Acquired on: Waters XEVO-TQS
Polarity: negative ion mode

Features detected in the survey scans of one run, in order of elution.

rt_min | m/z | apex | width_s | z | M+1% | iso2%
2.70 | 221.764 | 1.4e6 | 47 | - | - | -
2.70 | 225.669 | 1.4e6 | 21 | - | - | -
2.70 | 135.271 | 1.3e6 | 24 | - | - | -
2.70 | 204.095 | 1.3e6 | 50 | - | - | -
2.70 | 123.363 | 1.2e6 | 72 | - | - | -
2.70 | 220.804 | 1.2e6 | 24 | - | - | -
2.70 | 127.845 | 9.5e5 | 24 | - | - | -
2.74 | 123.747 | 3.3e6 | 54 | - | - | -
2.74 | 125.668 | 3.3e6 | 32 | - | - | -
2.74 | 217.859 | 3.0e6 | 13 | - | - | -
2.74 | 212.865 | 3.0e6 | 16 | - | - | -
2.74 | 214.594 | 2.9e6 | 21 | - | - | -
2.74 | 132.902 | 2.9e6 | 26 | - | - | -
2.74 | 124.195 | 2.7e6 | 72 | - | - | -
2.74 | 223.685 | 2.5e6 | 32 | - | - | -
2.74 | 212.801 | 2.3e6 | 13 | - | - | -
2.74 | 223.749 | 2.1e6 | 34 | - | - | -
2.74 | 223.941 | 2.0e6 | 26 | - | - | -
2.74 | 125.412 | 1.9e6 | 50 | - | - | -
2.74 | 212.481 | 1.9e6 | 32 | - | - | -
2.74 | 124.259 | 1.8e6 | 32 | - | - | -
2.74 | 175.029 | 1.8e6 | 16 | - | - | -
2.74 | 212.737 | 1.7e6 | 40 | - | - | -
2.74 | 136.808 | 1.6e6 | 34 | - | - | -
2.74 | 137.064 | 1.5e6 | 32 | - | - | -
2.74 | 225.797 | 1.2e6 | 34 | - | - | -
2.74 | 223.365 | 1.1e6 | 34 | - | - | -
2.79 | 201.150 | 4.4e6 | 26 | - | - | -
2.79 | 123.619 | 4.1e6 | 48 | - | - | -
2.79 | 123.683 | 4.1e6 | 29 | - | - | -
2.79 | 233.288 | 4.0e6 | 29 | - | - | -
2.79 | 123.555 | 4.0e6 | 32 | - | - | -
2.79 | 124.003 | 3.9e6 | 59 | - | - | -
2.79 | 234.632 | 3.8e6 | 26 | - | - | -
2.79 | 134.951 | 3.2e6 | 24 | - | - | -
2.79 | 123.491 | 2.7e6 | 64 | - | - | -
2.79 | 212.929 | 2.4e6 | 21 | - | - | -
2.79 | 115.296 | 2.3e6 | 53 | - | - | -
2.79 | 203.198 | 2.1e6 | 26 | - | - | -
2.79 | 223.493 | 1.8e6 | 37 | - | - | -
2.79 | 202.942 | 1.7e6 | 45 | - | - | -
2.79 | 202.814 | 1.7e6 | 32 | - | - | -
2.79 | 201.470 | 1.7e6 | 47 | - | - | -
2.79 | 203.326 | 1.7e6 | 58 | - | - | -
2.79 | 374.573 | 1.6e6 | 45 | - | - | -
2.79 | 223.621 | 1.6e6 | 29 | - | - | -
2.79 | 221.956 | 1.5e6 | 37 | - | - | -
2.79 | 202.558 | 1.4e6 | 45 | - | - | -
2.79 | 205.631 | 1.3e6 | 29 | - | - | -
2.79 | 374.445 | 1.3e6 | 16 | - | - | -
2.79 | 225.989 | 1.2e6 | 29 | - | - | -
2.79 | 233.928 | 1.2e6 | 40 | - | - | -
2.79 | 248.972 | 1.2e6 | 13 | - | - | -
2.79 | 374.509 | 1.1e6 | 26 | - | - | -
2.79 | 202.494 | 9.8e5 | 18 | - | - | -
2.83 | 126.116 | 3.7e6 | 54 | - | - | -
2.83 | 132.838 | 3.5e6 | 32 | - | - | -
2.83 | 201.278 | 3.1e6 | 32 | - | - | -
2.83 | 132.966 | 2.7e6 | 40 | - | - | -
2.83 | 202.878 | 2.1e6 | 72 | - | - | -
2.83 | 136.936 | 1.5e6 | 34 | - | - | -
2.83 | 221.188 | 1.4e6 | 42 | - | - | -
2.83 | 234.376 | 1.3e6 | 24 | - | - | -
2.83 | 205.887 | 1.2e6 | 29 | - | - | -
2.83 | 136.488 | 1.2e6 | 32 | - | - | -
2.83 | 202.174 | 9.8e5 | 18 | - | - | -
2.87 | 217.987 | 3.5e6 | 21 | - | - | -
2.87 | 134.567 | 3.4e6 | 21 | - | - | -
2.87 | 217.923 | 2.5e6 | 29 | - | - | -
2.87 | 214.658 | 2.2e6 | 18 | - | - | -
2.87 | 215.042 | 2.1e6 | 51 | - | - | -
2.87 | 132.582 | 2.1e6 | 32 | - | - | -
2.87 | 202.046 | 1.9e6 | 42 | - | - | -
2.87 | 132.390 | 1.9e6 | 21 | - | - | -
2.87 | 282.710 | 1.4e6 | 40 | - | - | -
2.87 | 201.854 | 1.3e6 | 34 | - | - | -
2.87 | 136.616 | 1.3e6 | 40 | - | - | -
2.87 | 201.982 | 1.2e6 | 29 | - | - | -
2.87 | 232.327 | 9.7e5 | 16 | - | - | -
2.87 | 314.718 | 9.5e5 | 16 | - | - | -
2.92 | 232.455 | 3.9e6 | 29 | - | - | -
2.92 | 200.894 | 3.5e6 | 50 | - | - | -
2.92 | 217.731 | 3.0e6 | 13 | - | - | -
2.92 | 125.540 | 2.5e6 | 70 | - | - | -
2.92 | 299.290 | 2.3e6 | 26 | - | - | -
2.92 | 380.975 | 2.1e6 | 13 | - | - | -
2.92 | 217.603 | 1.8e6 | 40 | - | - | -
2.92 | 133.223 | 1.7e6 | 16 | - | - | -
2.92 | 137.128 | 1.4e6 | 13 | - | - | -
2.92 | 201.406 | 1.2e6 | 26 | - | - | -
2.92 | 147.244 | 1.0e6 | 34 | - | - | -
2.96 | 200.765 | 4.4e6 | 34 | - | - | -
2.96 | 134.823 | 4.2e6 | 21 | - | - | -
2.96 | 134.759 | 4.1e6 | 34 | - | - | -
2.96 | 200.573 | 4.0e6 | 18 | - | - | -
2.96 | 134.695 | 3.8e6 | 11 | - | - | -
2.96 | 299.034 | 3.7e6 | 37 | - | - | -
2.96 | 235.208 | 3.6e6 | 45 | - | - | -
2.96 | 298.586 | 3.6e6 | 21 | - | - | -
2.96 | 134.887 | 3.4e6 | 26 | - | - | -
2.96 | 298.970 | 3.4e6 | 21 | - | - | -
2.96 | 133.094 | 3.4e6 | 18 | - | - | -
2.96 | 135.015 | 3.3e6 | 21 | - | - | -
2.96 | 201.342 | 3.3e6 | 18 | - | - | -
2.96 | 134.631 | 3.3e6 | 34 | - | - | -
2.96 | 235.272 | 3.2e6 | 32 | - | - | -
2.96 | 298.650 | 3.1e6 | 34 | - | - | -
2.96 | 137.000 | 2.9e6 | 18 | - | - | -
2.96 | 146.859 | 2.3e6 | 29 | - | - | -
2.96 | 133.030 | 2.3e6 | 29 | - | - | -
2.96 | 132.774 | 2.3e6 | 37 | - | - | -
2.96 | 132.518 | 2.3e6 | 26 | - | - | -
2.96 | 380.847 | 2.1e6 | 11 | - | - | -
2.96 | 374.637 | 2.1e6 | 24 | - | - | -
2.96 | 132.646 | 2.1e6 | 40 | - | - | -
2.96 | 220.932 | 2.0e6 | 26 | - | - | -
2.96 | 147.179 | 1.9e6 | 37 | - | - | -
2.96 | 374.957 | 1.8e6 | 59 | - | - | -
2.96 | 147.115 | 1.8e6 | 34 | - | - | -
2.96 | 146.987 | 1.8e6 | 32 | - | - | -
2.96 | 298.394 | 1.8e6 | 18 | - | - | -
2.96 | 380.719 | 1.5e6 | 16 | - | - | -
2.96 | 231.751 | 1.4e6 | 21 | - | - | -
2.96 | 136.680 | 1.2e6 | 16 | - | - | -
2.96 | 217.667 | 1.1e6 | 69 | - | - | -
2.96 | 231.623 | 1.0e6 | 16 | - | - | -
2.96 | 221.252 | 9.8e5 | 21 | - | - | -
3.00 | 234.824 | 4.2e6 | 34 | - | - | -
3.00 | 201.022 | 4.2e6 | 40 | - | - | -
3.00 | 200.637 | 4.2e6 | 34 | - | - | -
3.00 | 232.519 | 3.7e6 | 37 | - | - | -
3.00 | 200.701 | 3.6e6 | 21 | - | - | -
3.00 | 298.906 | 3.2e6 | 21 | - | - | -
3.00 | 374.765 | 2.7e6 | 24 | - | - | -
3.00 | 132.710 | 2.7e6 | 29 | - | - | -
3.00 | 233.352 | 2.6e6 | 40 | - | - | -
3.00 | 233.416 | 2.6e6 | 13 | - | - | -
3.00 | 375.021 | 2.5e6 | 34 | - | - | -
3.00 | 234.440 | 2.2e6 | 26 | - | - | -
3.00 | 136.872 | 2.1e6 | 29 | - | - | -
3.00 | 202.750 | 1.9e6 | 50 | - | - | -
3.00 | 374.893 | 1.8e6 | 34 | - | - | -
3.00 | 375.149 | 1.6e6 | 42 | - | - | -
3.00 | 282.646 | 1.6e6 | 21 | - | - | -
3.00 | 380.783 | 1.5e6 | 16 | - | - | -
3.00 | 237.257 | 1.4e6 | 47 | - | - | -
3.00 | 202.110 | 1.4e6 | 16 | - | - | -
3.00 | 374.701 | 1.4e6 | 32 | - | - | -
3.00 | 202.302 | 1.3e6 | 24 | - | - | -
3.00 | 231.879 | 1.3e6 | 29 | - | - | -
3.00 | 236.425 | 1.3e6 | 37 | - | - | -
3.00 | 283.606 | 1.1e6 | 24 | - | - | -
3.00 | 221.124 | 1.1e6 | 29 | - | - | -
3.00 | 380.911 | 9.5e5 | 18 | - | - | -
3.05 | 298.522 | 4.5e6 | 16 | - | - | -
3.05 | 299.226 | 3.7e6 | 18 | - | - | -
3.05 | 147.051 | 3.2e6 | 13 | - | - | -
3.05 | 299.098 | 3.0e6 | 24 | - | - | -
3.05 | 298.458 | 2.4e6 | 13 | - | - | -
3.05 | 380.527 | 1.8e6 | 24 | - | - | -
3.05 | 236.489 | 1.7e6 | 26 | - | - | -
3.09 | 218.115 | 3.8e6 | 11 | - | - | -
3.09 | 299.162 | 3.0e6 | 18 | - | - | -
3.09 | 298.842 | 2.4e6 | 29 | - | - | -
3.09 | 218.051 | 2.2e6 | 63 | - | - | -
3.09 | 254.734 | 2.1e6 | 21 | - | - | -
3.09 | 219.203 | 1.3e6 | 34 | - | - | -
3.09 | 136.040 | 1.2e6 | 18 | - | - | -
3.14 | 218.307 | 2.4e6 | 45 | - | - | -
3.14 | 221.060 | 9.3e5 | 29 | - | - | -
3.18 | 164.465 | 3.4e6 | 18 | - | - | -
3.18 | 166.194 | 1.4e6 | 11 | - | - | -
3.18 | 168.755 | 7.2e5 | 21 | - | - | -
3.22 | 121.186 | 3.5e6 | 8 | - | - | -
3.22 | 121.314 | 3.3e6 | 11 | - | - | -
3.22 | 120.738 | 3.1e6 | 16 | - | - | -
3.22 | 120.802 | 2.7e6 | 11 | - | - | -
3.22 | 120.610 | 2.6e6 | 8 | - | - | -
3.22 | 165.426 | 2.6e6 | 21 | - | - | -
3.22 | 156.975 | 2.1e6 | 16 | - | - | -
3.22 | 59.402 | 1.5e6 | 58 | - | - | -
3.22 | 121.378 | 1.3e6 | 32 | - | - | -
3.22 | 158.703 | 1.3e6 | 13 | - | - | -
3.22 | 164.401 | 1.2e6 | 21 | - | - | -
3.22 | 135.975 | 9.6e5 | 79 | - | - | -
3.22 | 238.921 | 7.8e5 | 16 | - | - | -
3.27 | 175.157 | 1.5e6 | 18 | - | - | -
3.27 | 119.201 | 1.0e6 | 47 | - | - | -
3.27 | 249.228 | 1.0e6 | 18 | - | - | -
3.27 | 248.652 | 1.0e6 | 13 | - | - | -
3.31 | 135.911 | 2.0e6 | 37 | - | - | -
3.31 | 159.024 | 1.8e6 | 55 | - | - | -
3.31 | 61.451 | 1.3e6 | 42 | - | - | -
3.36 | 116.448 | 1.7e6 | 34 | - | - | -
3.36 | 136.168 | 1.4e6 | 58 | - | - | -
3.36 | 205.951 | 1.0e6 | 13 | - | - | -
3.36 | 136.104 | 9.5e5 | 40 | - | - | -
3.36 | 159.152 | 7.9e5 | 18 | - | - | -
3.36 | 187.065 | 7.5e5 | 24 | - | - | -
3.36 | 178.742 | 6.8e5 | 29 | - | - | -
3.40 | 254.926 | 2.4e6 | 16 | - | - | -
3.40 | 249.100 | 1.9e6 | 13 | - | - | -
3.40 | 172.404 | 1.7e6 | 18 | - | - | -
3.40 | 135.719 | 1.3e6 | 21 | - | - | -
3.40 | 117.281 | 1.2e6 | 47 | - | - | -
3.40 | 249.036 | 1.1e6 | 34 | - | - | -
3.40 | 119.265 | 1.1e6 | 40 | - | - | -
3.40 | 248.844 | 1.0e6 | 34 | - | - | -
3.40 | 135.655 | 7.1e5 | 24 | - | - | -
3.44 | 173.300 | 3.1e6 | 11 | - | - | -
3.44 | 117.089 | 3.0e6 | 92 | - | - | -
3.44 | 119.009 | 1.7e6 | 16 | - | - | -
3.44 | 159.216 | 1.5e6 | 37 | - | - | -
3.44 | 158.896 | 1.4e6 | 21 | - | - | -
3.44 | 196.860 | 1.2e6 | 42 | - | - | -
3.49 | 155.246 | 1.9e6 | 24 | - | - | -
3.53 | 197.052 | 2.5e6 | 42 | - | - | -
3.53 | 196.796 | 2.3e6 | 18 | - | - | -
3.53 | 220.996 | 1.8e6 | 16 | - | - | -
3.53 | 118.881 | 1.8e6 | 11 | - | - | -
3.53 | 158.960 | 1.3e6 | 18 | - | - | -
3.58 | 172.532 | 1.9e6 | 21 | - | - | -
3.58 | 282.902 | 1.6e6 | 45 | - | - | -
3.58 | 172.468 | 1.3e6 | 29 | - | - | -
3.58 | 178.998 | 9.3e5 | 24 | - | - | -
3.58 | 160.688 | 8.0e5 | 29 | - | - | -
3.62 | 203.838 | 1.1e6 | 13 | - | - | -
3.62 | 158.639 | 1.0e6 | 18 | - | - | -
3.62 | 401.139 | 7.7e5 | 18 | - | - | -
3.66 | 283.542 | 1.5e6 | 40 | - | - | -
3.66 | 248.908 | 1.3e6 | 24 | - | - | -
3.71 | 172.724 | 2.5e6 | 29 | - | - | -
3.71 | 236.489 | 1.3e6 | 37 | - | - | -
3.71 | 218.307 | 1.2e6 | 45 | - | - | -
3.71 | 196.540 | 1.1e6 | 37 | - | - | -
3.71 | 202.942 | 1.1e6 | 58 | - | - | -
3.71 | 220.740 | 7.6e5 | 24 | - | - | -
3.75 | 272.723 | 1.5e6 | 53 | - | - | -
3.75 | 203.198 | 1.1e6 | 21 | - | - | -
3.80 | 161.136 | 1.3e6 | 42 | - | - | -
3.80 | 136.040 | 1.2e6 | 24 | - | - | -
3.84 | 194.876 | 4.0e6 | 21 | - | - | -
3.84 | 194.684 | 3.8e6 | 18 | - | - | -
3.84 | 194.619 | 3.8e6 | 37 | - | - | -
3.84 | 195.132 | 3.7e6 | 16 | - | - | -
3.84 | 195.196 | 3.2e6 | 18 | - | - | -
3.84 | 318.944 | 2.6e6 | 13 | - | - | -
3.84 | 318.752 | 2.5e6 | 29 | - | - | -
3.84 | 237.001 | 2.2e6 | 37 | - | - | -
3.84 | 236.809 | 1.9e6 | 18 | - | - | -
3.84 | 316.575 | 1.4e6 | 34 | - | - | -
3.84 | 156.655 | 1.2e6 | 21 | - | - | -
3.84 | 316.255 | 8.4e5 | 21 | - | - | -
3.88 | 117.025 | 3.7e6 | 21 | - | - | -
3.88 | 238.985 | 3.6e6 | 26 | - | - | -
3.88 | 238.793 | 3.3e6 | 13 | - | - | -
3.88 | 239.882 | 3.3e6 | 24 | - | - | -
3.88 | 237.833 | 3.3e6 | 32 | - | - | -
3.88 | 235.144 | 3.0e6 | 18 | - | - | -
3.88 | 238.537 | 3.0e6 | 24 | - | - | -
3.88 | 240.586 | 3.0e6 | 34 | - | - | -
3.88 | 238.409 | 2.7e6 | 24 | - | - | -
3.88 | 238.857 | 2.5e6 | 32 | - | - | -
3.88 | 241.162 | 2.4e6 | 24 | - | - | -
3.88 | 196.732 | 2.2e6 | 24 | - | - | -
3.88 | 234.632 | 2.1e6 | 45 | - | - | -
3.88 | 236.425 | 2.0e6 | 18 | - | - | -
3.88 | 240.074 | 2.0e6 | 37 | - | - | -
3.88 | 237.513 | 1.8e6 | 26 | - | - | -
3.88 | 237.129 | 1.7e6 | 24 | - | - | -
3.88 | 241.226 | 1.6e6 | 29 | - | - | -
3.88 | 338.853 | 1.5e6 | 29 | - | - | -
3.88 | 273.683 | 1.3e6 | 34 | - | - | -
3.88 | 249.100 | 1.2e6 | 32 | - | - | -
3.88 | 225.093 | 1.1e6 | 32 | - | - | -
3.88 | 225.029 | 1.0e6 | 29 | - | - | -
3.88 | 125.860 | 9.5e5 | 16 | - | - | -
3.88 | 160.624 | 9.4e5 | 21 | - | - | -
3.93 | 241.098 | 4.1e6 | 13 | - | - | -
3.93 | 237.641 | 3.6e6 | 16 | - | - | -
3.93 | 240.458 | 3.6e6 | 16 | - | - | -
3.93 | 240.906 | 3.1e6 | 34 | - | - | -
3.93 | 239.049 | 3.0e6 | 13 | - | - | -
3.93 | 240.970 | 3.0e6 | 29 | - | - | -
3.93 | 234.760 | 3.0e6 | 18 | - | - | -
3.93 | 240.330 | 2.8e6 | 26 | - | - | -
3.93 | 234.888 | 2.8e6 | 13 | - | - | -
3.93 | 240.650 | 2.8e6 | 40 | - | - | -
3.93 | 240.778 | 2.7e6 | 29 | - | - | -
3.93 | 238.921 | 2.7e6 | 24 | - | - | -
3.93 | 239.818 | 2.7e6 | 11 | - | - | -
3.93 | 237.705 | 2.7e6 | 24 | - | - | -
3.93 | 239.497 | 2.6e6 | 21 | - | - | -
3.93 | 238.665 | 2.6e6 | 24 | - | - | -
3.93 | 237.769 | 2.6e6 | 42 | - | - | -
3.93 | 239.689 | 2.6e6 | 13 | - | - | -
3.93 | 237.961 | 2.5e6 | 16 | - | - | -
3.93 | 239.113 | 2.4e6 | 18 | - | - | -
3.93 | 234.952 | 2.4e6 | 26 | - | - | -
3.93 | 242.826 | 2.4e6 | 29 | - | - | -
3.93 | 116.640 | 2.3e6 | 40 | - | - | -
3.93 | 234.824 | 2.3e6 | 29 | - | - | -
3.93 | 238.601 | 2.2e6 | 21 | - | - | -
3.93 | 235.016 | 2.1e6 | 32 | - | - | -
3.93 | 242.890 | 2.0e6 | 32 | - | - | -
3.93 | 238.089 | 2.0e6 | 47 | - | - | -
3.93 | 237.385 | 1.9e6 | 29 | - | - | -
3.93 | 234.696 | 1.9e6 | 50 | - | - | -
3.93 | 236.745 | 1.9e6 | 37 | - | - | -
3.93 | 242.634 | 1.7e6 | 32 | - | - | -
3.93 | 239.946 | 1.6e6 | 26 | - | - | -
3.93 | 243.082 | 1.6e6 | 24 | - | - | -
3.93 | 197.180 | 1.5e6 | 53 | - | - | -
3.93 | 237.449 | 1.3e6 | 53 | - | - | -
3.93 | 316.895 | 1.2e6 | 24 | - | - | -
3.93 | 339.301 | 1.1e6 | 53 | - | - | -
3.93 | 238.281 | 1.1e6 | 24 | - | - | -
3.93 | 315.551 | 9.4e5 | 24 | - | - | -
3.93 | 59.786 | 9.2e5 | 32 | - | - | -
3.93 | 203.070 | 6.8e5 | 18 | - | - | -
3.97 | 240.842 | 3.9e6 | 29 | - | - | -
3.97 | 240.714 | 3.8e6 | 21 | - | - | -
3.97 | 237.897 | 3.0e6 | 34 | - | - | -
3.97 | 243.018 | 2.7e6 | 32 | - | - | -
3.97 | 240.522 | 2.5e6 | 21 | - | - | -
3.97 | 235.080 | 2.5e6 | 53 | - | - | -
3.97 | 240.394 | 2.4e6 | 26 | - | - | -
3.97 | 196.988 | 2.1e6 | 26 | - | - | -
3.97 | 237.257 | 2.1e6 | 18 | - | - | -
3.97 | 236.553 | 2.0e6 | 55 | - | - | -
3.97 | 239.625 | 1.9e6 | 18 | - | - | -
3.97 | 238.473 | 1.8e6 | 34 | - | - | -
3.97 | 239.177 | 1.7e6 | 53 | - | - | -
3.97 | 239.433 | 1.4e6 | 42 | - | - | -
3.97 | 238.217 | 1.4e6 | 24 | - | - | -
3.97 | 242.954 | 1.4e6 | 32 | - | - | -
3.97 | 240.266 | 1.2e6 | 16 | - | - | -
3.97 | 225.221 | 1.1e6 | 21 | - | - | -
3.97 | 196.028 | 1.0e6 | 21 | - | - | -
3.97 | 242.570 | 9.5e5 | 34 | - | - | -
3.97 | 243.211 | 8.3e5 | 18 | - | - | -
4.01 | 173.236 | 3.6e6 | 87 | - | - | -
4.01 | 235.208 | 2.3e6 | 13 | - | - | -
4.01 | 218.051 | 1.3e6 | 34 | - | - | -
4.01 | 157.167 | 1.3e6 | 26 | - | - | -
4.01 | 158.832 | 1.2e6 | 42 | - | - | -
4.01 | 118.753 | 1.1e6 | 84 | - | - | -
4.01 | 161.008 | 1.1e6 | 24 | - | - | -
4.01 | 243.147 | 1.1e6 | 45 | - | - | -
4.06 | 238.729 | 3.5e6 | 40 | - | - | -
4.06 | 172.532 | 3.3e6 | 58 | - | - | -
4.06 | 238.025 | 2.5e6 | 24 | - | - | -
4.06 | 237.577 | 2.1e6 | 32 | - | - | -
4.06 | 237.193 | 2.0e6 | 42 | - | - | -
4.06 | 273.875 | 2.0e6 | 29 | - | - | -
4.06 | 238.153 | 1.9e6 | 18 | - | - | -
4.06 | 273.491 | 1.4e6 | 32 | - | - | -
4.06 | 234.376 | 1.3e6 | 16 | - | - | -
4.06 | 233.096 | 1.1e6 | 29 | - | - | -
4.06 | 218.179 | 8.4e5 | 24 | - | - | -
4.10 | 196.924 | 2.9e6 | 24 | - | - | -
4.10 | 236.873 | 2.4e6 | 55 | - | - | -
4.10 | 234.440 | 2.4e6 | 18 | - | - | -
4.10 | 241.034 | 2.3e6 | 40 | - | - | -
4.10 | 156.975 | 2.2e6 | 37 | - | - | -
4.10 | 242.698 | 1.8e6 | 29 | - | - | -
4.10 | 162.865 | 1.7e6 | 13 | - | - | -
4.10 | 196.668 | 1.7e6 | 58 | - | - | -
4.10 | 273.747 | 1.3e6 | 37 | - | - | -
4.10 | 119.137 | 1.2e6 | 50 | - | - | -
4.10 | 217.859 | 1.1e6 | 18 | - | - | -
4.10 | 202.878 | 8.8e5 | 24 | - | - | -
4.15 | 242.506 | 1.7e6 | 34 | - | - | -
4.15 | 120.674 | 1.2e6 | 11 | - | - | -
4.15 | 201.278 | 1.0e6 | 16 | - | - | -
4.15 | 59.979 | 1.0e6 | 26 | - | - | -
4.19 | 194.940 | 4.1e6 | 13 | - | - | -
4.19 | 195.068 | 3.5e6 | 16 | - | - | -
4.19 | 194.427 | 2.0e6 | 61 | - | - | -
4.19 | 254.798 | 1.7e6 | 32 | - | - | -
4.19 | 178.678 | 1.6e6 | 18 | - | - | -
4.19 | 123.747 | 1.5e6 | 21 | - | - | -
4.23 | 194.812 | 3.6e6 | 37 | - | - | -
4.23 | 234.504 | 1.5e6 | 55 | - | - | -
4.23 | 117.281 | 1.3e6 | 34 | - | - | -
4.23 | 178.742 | 1.3e6 | 21 | - | - | -
4.28 | 154.990 | 2.9e6 | 13 | - | - | -
4.28 | 155.182 | 2.7e6 | 11 | - | - | -
4.28 | 155.054 | 2.7e6 | 11 | - | - | -
4.28 | 155.118 | 2.1e6 | 90 | - | - | -
4.28 | 155.246 | 1.9e6 | 13 | - | - | -
4.28 | 115.296 | 1.5e6 | 37 | - | - | -
4.28 | 155.310 | 1.3e6 | 18 | - | - | -
4.28 | 156.591 | 1.1e6 | 26 | - | - | -
4.28 | 165.234 | 9.2e5 | 24 | - | - | -
4.32 | 283.222 | 3.0e6 | 13 | - | - | -
4.32 | 164.914 | 2.8e6 | 16 | - | - | -
4.32 | 196.604 | 1.8e6 | 18 | - | - | -
4.32 | 325.089 | 1.3e6 | 26 | - | - | -
4.32 | 156.847 | 1.2e6 | 16 | - | - | -
